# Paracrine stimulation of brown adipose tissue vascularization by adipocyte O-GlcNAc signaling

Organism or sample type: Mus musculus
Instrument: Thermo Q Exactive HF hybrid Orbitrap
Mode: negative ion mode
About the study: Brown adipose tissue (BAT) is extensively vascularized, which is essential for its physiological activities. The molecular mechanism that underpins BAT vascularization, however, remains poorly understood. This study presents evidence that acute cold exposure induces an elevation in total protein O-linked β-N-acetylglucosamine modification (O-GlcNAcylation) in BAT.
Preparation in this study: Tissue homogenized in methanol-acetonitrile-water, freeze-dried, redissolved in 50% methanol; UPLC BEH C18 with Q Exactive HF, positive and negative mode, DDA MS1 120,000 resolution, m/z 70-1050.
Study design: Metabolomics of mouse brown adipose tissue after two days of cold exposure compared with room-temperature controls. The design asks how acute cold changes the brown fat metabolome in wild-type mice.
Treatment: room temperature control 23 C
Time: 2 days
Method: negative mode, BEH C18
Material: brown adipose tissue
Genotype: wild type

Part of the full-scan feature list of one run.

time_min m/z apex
4.30 89.0244 6.0e5
4.31 146.9661 6.2e5
4.34 174.9561 4.8e5
4.35 146.9660 6.5e5
4.38 146.9661 6.4e5
4.44 89.0244 6.0e5
4.54 89.0244 5.8e5
4.56 89.0244 6.1e5
4.58 174.9561 4.7e5
4.71 146.9661 6.9e5
4.73 174.9561 4.8e5
4.81 146.9660 7.1e5
4.93 89.0244 6.1e5
4.99 89.0244 6.0e5
5.03 146.9660 7.3e5
5.06 89.0244 6.1e5
5.17 146.9660 7.6e5
5.17 174.9561 4.6e5
5.26 89.0244 6.4e5
5.28 146.9660 7.5e5
5.29 89.0244 6.0e5
5.31 89.0244 5.9e5
5.36 89.0244 6.0e5
5.39 89.0244 6.1e5
5.41 89.0244 6.1e5
5.46 146.9660 8.0e5
5.47 89.0244 6.1e5
5.49 174.9561 4.4e5
5.52 89.0244 6.2e5
5.61 112.9857 3.4e5
5.63 89.0244 6.1e5
5.67 89.0244 5.9e5
5.69 146.9660 7.9e5
5.70 89.0244 6.1e5
5.73 174.9561 4.4e5
5.77 146.9660 7.8e5
5.80 112.9857 3.6e5
5.87 146.9660 8.0e5
5.88 89.0244 6.2e5
5.99 146.9660 8.3e5
5.99 89.0244 6.4e5
6.07 112.9857 4.0e5
6.14 89.0244 6.4e5
6.15 146.9661 8.0e5
6.25 112.9857 4.2e5
6.29 221.0818 1.3e6
6.29 89.0244 6.3e5
6.41 89.0244 6.1e5
6.41 112.9857 4.3e5
6.49 112.9857 4.6e5
6.50 89.0244 5.6e5
6.53 327.1271 3.3e5
6.56 242.1760 1.2e6
6.62 112.9857 4.8e5
6.64 232.0436 8.1e5
6.64 89.0244 6.7e5
6.65 146.9660 8.2e5
6.66 112.9857 5.0e5
6.70 89.0244 6.5e5
6.81 89.0244 6.5e5
6.83 112.9857 5.3e5
6.94 146.9661 7.4e5
6.97 187.1340 1.4e6
6.97 89.0244 6.4e5
6.99 112.9857 5.7e5
7.01 329.2333 6.2e5
7.01 341.1428 3.6e5
7.11 329.2333 6.7e5
7.17 112.9857 5.7e5
7.29 305.0818 8.5e5
7.31 146.9661 8.3e5
7.31 89.0244 6.4e5
7.34 293.1756 5.3e6
7.34 236.1053 5.0e5
7.44 89.0244 6.2e5
7.45 112.9857 6.7e5
7.54 89.0244 5.7e5
7.58 353.2333 3.8e5
7.59 338.1973 1.4e6
7.59 328.1685 3.5e5
7.61 431.1712 2.4e6
7.61 421.1424 9.5e5
7.61 165.0194 6.1e5
7.62 89.0244 5.7e5
7.63 112.9857 6.2e5
7.63 239.0595 3.1e5
7.64 213.1496 6.5e5
7.68 89.0244 5.4e5
7.71 213.1496 9.0e5
7.72 353.2334 9.0e5
7.79 112.9857 6.2e5
7.79 89.0244 5.4e5
7.93 89.0244 5.3e5
7.98 146.9661 5.4e5
7.99 309.2071 3.3e5
8.01 311.2227 9.7e5
8.01 89.0244 5.3e5
8.03 112.9857 6.6e5
8.03 89.0244 5.7e5
8.06 146.9661 5.5e5
